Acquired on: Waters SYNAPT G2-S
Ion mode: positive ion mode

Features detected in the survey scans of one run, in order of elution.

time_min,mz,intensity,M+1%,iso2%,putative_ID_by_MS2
2.72,255.065,3.8e5,13,-,
2.72,206.079,1.8e5,-,-,
2.72,238.105,1.7e5,-,-,
2.72,433.111,1.3e5,-,-,
2.72,252.120,6.8e4,-,-,
2.72,447.090,5.9e4,26,-,
2.72,440.187,3.7e4,-,-,
2.72,307.114,3.3e4,-,-,
2.72,109.065,2.9e4,-,-,
2.72,223.094,2.9e4,-,-,
2.72,428.136,1.9e4,-,-,
2.72,280.115,1.7e4,-,-,
2.72,403.191,1.6e4,-,-,
2.72,251.125,1.3e4,-,-,
2.72,227.070,7.4e3,-,-,
2.72,267.156,7.3e3,-,-,
2.72,163.112,7.1e3,-,-,
2.72,287.054,6.4e3,-,-,
2.72,263.089,6.3e3,-,-,
2.78,273.075,2.5e5,-,-,
2.78,357.151,1.1e5,-,-,
2.78,234.149,1.0e5,-,-,
2.78,471.088,4.1e4,-,-,
2.78,285.075,4.1e4,18,-,
2.78,477.101,3.6e4,-,-,
2.78,301.070,2.6e4,-,-,
2.78,177.055,1.9e4,-,-,
2.78,176.107,1.9e4,-,-,
2.78,195.099,1.8e4,-,-,
2.78,211.131,1.7e4,-,-,
2.78,325.174,1.3e4,-,-,
2.78,316.120,8.6e3,-,-,
2.78,255.120,8.0e3,-,-,
2.87,178.086,8.9e4,-,-,
2.87,150.091,6.1e4,-,-,
2.87,132.081,4.7e4,-,-,
2.87,425.176,3.9e4,-,-,
2.87,246.074,3.3e4,-,-,
2.87,282.131,2.3e4,23,-,
2.87,469.072,2.3e4,-,-,
2.87,131.049,1.5e4,-,-,
2.87,399.161,8.1e3,-,-,
2.87,589.113,6.8e3,-,-,
2.93,208.094,3.4e5,-,-,
2.93,266.136,1.3e5,-,-,
2.93,248.126,1.2e5,-,-,C12H19NNaO3+
2.93,373.145,1.0e5,-,-,
2.93,264.120,1.0e5,14,-,
2.93,226.144,9.8e4,14,-,
2.93,252.159,6.6e4,-,-,
2.93,267.138,4.6e4,-,-,
2.93,180.138,2.5e4,-,-,
2.93,197.115,2.3e4,-,-,
2.93,359.167,2.1e4,-,-,
2.93,299.098,1.7e4,-,-,
2.93,224.128,1.7e4,-,-,
2.93,242.138,1.4e4,-,-,
2.93,151.112,1.2e4,-,-,
2.93,337.162,1.2e4,26,-,
2.93,427.155,9.0e3,-,-,
2.93,246.112,8.5e3,-,-,
2.93,283.151,6.9e3,-,-,
3.01,255.065,2.0e5,-,-,
3.01,327.177,8.3e4,-,-,
3.01,250.143,3.7e4,-,-,
3.01,305.110,3.2e4,-,-,
3.01,239.125,2.5e4,-,-,
3.01,297.166,2.4e4,-,-,
3.01,369.151,2.3e4,-,-,
3.01,421.145,1.6e4,-,-,
3.01,149.060,1.2e4,-,-,
3.01,437.140,1.2e4,-,-,
3.01,181.049,9.2e3,-,-,
3.01,397.145,8.3e3,-,-,
3.01,147.080,7.6e3,-,-,
3.01,401.177,6.7e3,-,-,
3.08,455.187,4.4e4,-,-,
3.08,285.075,3.8e4,-,-,
3.08,313.160,2.3e4,-,-,
3.08,286.108,2.1e4,-,-,
3.08,355.172,1.8e4,-,-,
3.08,453.172,1.5e4,-,-,
3.08,661.135,1.3e4,-,-,
3.08,413.176,1.1e4,-,-,
3.08,307.152,1.1e4,-,-,
3.08,369.187,8.8e3,-,-,
3.08,359.148,8.5e3,-,-,
3.08,317.155,6.7e3,-,-,
3.14,239.139,8.3e4,-,-,
3.14,134.097,6.3e4,-,-,C9H12N+
3.14,385.145,5.3e4,-,-,
3.14,447.090,3.6e4,-,-,
3.14,109.101,3.6e4,-,-,
3.14,225.110,2.2e4,-,-,
3.14,167.106,1.1e4,-,-,
3.14,209.115,1.0e4,-,-,
3.14,459.218,7.6e3,-,-,
3.22,220.064,4.2e5,-,-,
3.22,252.120,3.8e5,-,-,
3.22,371.130,7.1e4,-,-,
3.22,130.065,2.7e4,-,-,
3.22,212.128,1.9e4,-,-,
3.22,295.151,1.8e4,-,-,
3.22,105.070,8.5e3,-,-,
3.28,441.114,5.2e5,-,-,C21H22NaO9+
3.28,190.123,1.3e5,-,-,
3.28,174.091,5.3e4,-,-,
3.28,146.060,3.4e4,-,-,
3.28,133.065,2.6e4,-,-,
3.28,365.101,2.3e4,-,-,
3.28,147.044,1.9e4,-,-,
3.28,401.140,1.8e4,-,-,
3.28,339.122,1.5e4,-,-,
3.28,419.131,1.3e4,-,-,
3.28,188.107,7.3e3,-,-,
3.28,290.137,6.7e3,-,-,
3.37,387.161,1.1e5,19,-,
3.37,372.236,1.1e5,-,-,
3.37,234.148,1.1e5,-,-,
3.37,175.148,7.3e4,-,-,
3.37,409.181,6.0e4,19,-,
3.37,371.166,5.0e4,20,-,
3.37,457.202,2.5e4,-,-,
3.37,325.197,2.4e4,-,-,
3.37,269.135,2.0e4,-,-,
3.37,357.186,1.8e4,-,-,
3.37,133.101,1.6e4,-,-,
3.37,667.293,1.5e4,35,-,
3.37,199.021,1.4e4,-,-,
3.37,249.148,1.4e4,-,-,
3.37,119.086,1.2e4,-,-,
3.37,233.151,1.0e4,-,-,
3.43,131.049,8.2e5,-,-,
3.43,411.197,5.4e5,-,-,
3.43,103.054,5.0e5,-,-,
3.43,118.065,9.8e4,-,-,
3.43,235.167,2.7e4,14,-,
3.43,376.221,2.3e4,-,-,
3.43,149.096,2.1e4,-,-,
3.43,191.106,1.3e4,-,-,
3.43,301.070,1.1e4,-,-,
3.43,441.207,1.0e4,-,-,
3.43,223.131,1.0e4,-,-,
3.43,321.166,1.0e4,23,-,
3.43,471.124,9.7e3,-,-,
3.43,331.171,8.6e3,-,-,
3.51,519.110,2.0e5,-,-,
3.51,271.059,7.6e4,-,-,
3.51,255.065,5.5e4,-,-,
3.51,208.094,4.2e4,-,-,
3.51,507.110,3.2e4,-,-,
3.51,313.161,2.8e4,-,-,
3.51,287.146,2.7e4,-,-,
3.51,429.208,2.3e4,-,-,
3.51,369.150,2.1e4,-,-,
3.51,207.099,1.4e4,-,-,
3.51,341.192,1.1e4,-,-,
3.51,331.080,1.1e4,-,-,
3.51,661.132,7.8e3,-,-,
3.57,297.144,3.2e5,-,-,
3.57,192.102,7.0e4,-,-,
3.57,253.141,2.4e4,-,-,
3.57,130.065,2.1e4,-,-,
3.57,267.119,1.9e4,-,-,
3.57,204.101,1.0e4,-,-,
3.57,321.131,9.8e3,-,-,
3.57,455.222,8.4e3,-,-,
3.64,267.156,4.0e4,-,-,
3.64,251.161,2.8e4,-,-,
3.64,293.135,2.5e4,-,-,
3.64,203.109,1.7e4,-,-,
3.64,309.166,1.3e4,-,-,
3.64,829.177,1.3e4,-,-,
3.64,237.147,9.5e3,-,-,
3.64,393.187,6.6e3,-,-,
3.64,631.124,6.4e3,-,-,
3.72,226.144,3.3e4,-,-,
3.72,407.166,2.1e4,-,-,
3.72,191.143,1.9e4,-,-,
3.72,231.136,1.4e4,-,-,
3.72,372.236,1.2e4,-,-,
3.72,455.186,1.2e4,-,-,
3.72,409.145,9.0e3,-,-,
3.72,265.104,8.9e3,-,-,
3.72,173.132,8.8e3,-,-,
3.72,151.112,8.4e3,-,-,
3.72,277.141,6.8e3,-,-,
3.72,279.119,6.3e3,-,-,
3.78,278.136,3.6e5,-,-,
3.78,238.144,5.0e4,-,-,
3.78,413.213,5.0e4,-,-,
3.78,269.135,4.2e4,-,-,
3.78,163.112,4.1e4,-,-,
3.78,121.101,2.1e4,-,-,
3.78,413.139,1.8e4,-,-,
3.78,306.131,1.6e4,-,-,
3.78,345.150,1.3e4,-,-,
3.78,295.187,1.2e4,-,-,
3.78,425.175,1.1e4,-,-,
3.78,217.122,1.0e4,-,-,
3.78,135.117,9.6e3,-,-,
3.78,237.110,9.2e3,-,-,
3.78,145.101,8.7e3,-,-,
3.78,144.081,7.4e3,-,-,
3.78,207.065,7.4e3,-,-,
3.86,269.172,4.5e4,21,-,
3.86,256.154,3.4e4,-,-,
3.86,150.091,2.0e4,-,-,
3.86,240.159,1.3e4,-,-,
3.86,181.122,1.0e4,-,-,
3.86,310.163,7.4e3,-,-,
3.86,399.161,7.1e3,-,-,
3.92,238.105,5.6e4,-,-,
3.92,411.161,5.3e4,-,-,
3.92,357.187,3.5e4,-,-,
3.92,280.151,2.8e4,-,-,
3.92,209.117,2.6e4,-,-,
3.92,179.106,1.4e4,-,-,
3.92,254.138,1.1e4,-,-,
4.01,275.125,4.3e4,-,-,
4.01,385.182,3.1e4,20,-,
4.01,799.167,1.9e4,-,-,
4.01,442.202,9.7e3,-,-,
4.01,207.138,7.2e3,-,-,
4.07,409.182,2.0e5,18,-,
4.07,303.131,8.6e4,-,-,
4.07,175.148,4.5e4,-,-,C13H19+
4.07,195.099,4.5e4,-,-,
4.07,271.060,4.0e4,17,-,
4.07,167.070,3.8e4,-,-,
4.07,121.065,3.7e4,-,-,
4.07,367.021,3.0e4,-,-,
4.07,351.016,2.5e4,-,-,
4.07,133.101,2.2e4,-,-,
4.07,233.151,1.4e4,-,-,
4.07,383.166,1.1e4,-,-,
4.07,361.004,1.0e4,-,-,
4.07,477.101,8.9e3,-,-,
4.07,193.159,7.0e3,-,-,
4.07,234.149,6.7e3,-,-,
4.13,301.071,7.3e3,-,-,
4.21,292.151,3.4e5,-,-,
4.21,293.136,2.1e5,-,-,
4.21,252.159,1.9e5,-,-,
4.21,177.127,5.5e4,-,-,
4.21,308.146,3.5e4,-,-,
4.21,235.132,3.0e4,16,-,
4.21,135.117,2.2e4,-,-,
4.21,149.133,1.8e4,-,-,
4.21,291.120,1.7e4,7,-,
4.21,217.122,1.4e4,-,-,
4.21,195.138,1.3e4,-,-,
4.21,253.143,8.7e3,-,-,
4.21,301.161,8.5e3,-,-,
4.21,135.080,8.1e3,-,-,
4.21,223.131,7.9e3,-,-,
4.27,247.132,2.1e4,-,-,
4.27,219.137,1.2e4,-,-,
4.27,201.127,6.9e3,-,-,
4.27,263.126,6.8e3,-,-,
4.35,255.065,1.2e5,-,-,
4.35,267.120,2.1e4,-,-,
4.35,449.176,2.1e4,-,-,
4.35,323.182,1.9e4,-,-,
4.35,459.218,1.6e4,-,-,
4.35,257.080,1.3e4,-,-,
4.35,265.104,9.6e3,-,-,
4.35,137.096,7.9e3,-,-,
4.35,165.091,7.8e3,-,-,
4.42,249.146,6.6e4,15,-,
4.42,261.112,2.5e4,-,-,
4.42,247.093,1.5e4,-,-,
4.42,164.107,1.2e4,-,-,
4.42,166.086,1.2e4,-,-,
4.50,397.182,4.9e5,-,-,
4.50,291.156,5.0e4,-,-,
4.50,265.142,2.5e4,-,-,
4.50,387.197,1.9e4,-,-,
4.50,251.162,1.3e4,-,-,
4.50,285.075,1.3e4,-,-,
4.50,419.166,1.0e4,-,-,
4.50,233.153,8.2e3,-,-,
4.56,371.167,1.3e4,-,-,
4.62,106.065,5.3e4,-,-,
4.62,457.202,1.4e4,24,-,
4.62,411.197,1.0e4,-,-,
4.62,379.167,8.7e3,-,-,
4.62,223.169,6.9e3,-,-,
4.70,223.094,3.4e4,-,-,
4.70,249.146,3.2e4,-,-,
4.70,165.091,1.6e4,-,-,
4.70,245.076,1.1e4,-,-,
4.70,239.059,1.1e4,-,-,
4.70,290.136,9.4e3,-,-,
4.76,374.252,6.1e4,20,-,
4.76,385.182,1.9e4,-,-,
4.76,403.138,8.1e3,-,-,
4.76,233.078,6.9e3,-,-,
4.84,399.161,8.1e4,-,-,
4.84,407.166,2.7e4,22,-,
4.84,207.099,1.8e4,-,-,
4.84,223.130,1.5e4,-,-,
4.84,415.192,1.1e4,-,-,
4.84,147.117,8.2e3,-,-,
4.84,165.127,7.4e3,-,-,
4.90,417.153,8.9e3,-,-,
4.99,229.122,1.0e4,-,-,
5.05,251.161,4.0e4,-,-,
5.05,308.146,2.6e4,-,-,
5.05,295.188,1.3e4,-,-,
5.05,271.096,8.4e3,-,-,
5.05,411.161,6.7e3,-,-,
5.11,234.149,1.5e5,-,-,
5.11,412.141,4.7e4,-,-,
5.11,409.182,1.2e4,-,-,
5.19,216.138,3.2e5,-,-,C14H18NO+
5.19,149.060,1.3e4,-,-,
5.19,164.107,9.4e3,-,-,
5.19,174.090,7.0e3,-,-,
5.25,266.137,1.9e4,-,-,
5.25,265.141,8.9e3,-,-,
5.33,237.146,4.3e4,-,-,
5.33,200.128,3.3e4,-,-,
5.33,222.109,1.3e4,-,-,
5.33,125.096,8.8e3,-,-,
5.33,209.117,6.5e3,-,-,
5.39,225.109,1.0e5,-,-,
5.39,247.091,3.1e4,-,-,
5.54,705.377,2.7e5,-,-,
5.54,295.151,6.4e3,-,-,
5.98,344.151,2.9e4,-,-,
6.04,251.161,1.5e5,-,-,
6.10,848.467,1.5e4,-,-,
6.10,848.650,8.7e3,-,-,
6.33,295.151,1.1e4,-,-,
6.40,293.135,9.9e3,-,-,
6.48,410.179,2.9e5,-,-,
6.48,439.192,2.3e5,-,-,
6.48,181.086,7.8e4,-,-,
6.48,135.080,4.3e4,-,-,
6.48,237.148,4.1e4,-,-,
6.48,384.273,2.8e4,-,-,
6.48,135.117,2.6e4,-,-,
6.48,107.085,7.4e3,-,-,
6.54,425.213,3.3e4,25,-,
6.54,279.157,8.9e3,-,-,
6.54,223.169,8.9e3,-,-,
6.54,163.075,8.4e3,-,-,
6.54,267.157,8.1e3,-,-,
6.54,245.152,7.3e3,-,-,
6.61,439.229,5.3e4,-,-,
6.61,223.131,3.8e4,-,-,
6.61,251.125,8.9e3,-,-,
6.61,263.163,8.8e3,-,-,
6.61,335.219,7.6e3,-,-,
6.61,423.197,7.3e3,-,-,
6.69,427.229,1.5e4,-,-,
6.69,411.197,1.3e4,-,-,
6.69,437.212,1.1e4,-,-,
6.69,254.175,8.3e3,-,-,
6.69,409.219,7.0e3,-,-,
6.75,397.218,5.6e4,19,-,
6.75,351.213,3.8e4,-,-,
6.75,318.136,3.4e4,-,-,
6.75,268.152,1.9e4,-,-,
6.75,204.138,1.5e4,-,-,
6.75,379.168,1.1e4,-,-,
6.75,344.152,1.1e4,-,-,
6.75,347.184,8.8e3,-,-,
6.75,259.131,7.2e3,-,-,
6.75,232.133,7.1e3,-,-,
6.75,365.192,6.5e3,-,-,
6.75,319.151,6.3e3,-,-,
6.75,349.198,6.3e3,-,-,
6.84,237.148,3.1e4,-,-,
6.84,439.192,2.2e4,-,-,
6.84,131.087,1.1e4,-,-,
6.84,179.143,7.1e3,-,-,
6.84,161.132,7.0e3,-,-,
6.90,266.137,2.8e4,-,-,
6.90,151.112,1.6e4,-,-,
6.90,133.101,1.4e4,-,-,
6.90,384.273,9.4e3,-,-,
6.90,456.167,8.8e3,-,-,
6.90,250.144,7.1e3,-,-,
6.98,382.257,9.3e4,-,-,
6.98,353.228,3.7e4,-,-,
6.98,813.457,2.9e4,42,-,
6.98,207.136,1.2e4,-,-,
6.98,261.109,1.0e4,-,-,
6.98,367.208,6.9e3,-,-,
6.98,292.152,6.4e3,-,-,
7.05,439.355,1.4e5,29,-,
7.05,191.179,2.6e4,-,-,
7.05,203.179,1.3e4,-,-,
7.05,393.350,1.2e4,-,-,
7.05,201.163,6.6e3,-,-,
7.05,303.156,6.5e3,-,-,
7.11,247.130,2.3e4,-,-,
7.11,355.262,1.6e4,-,-,
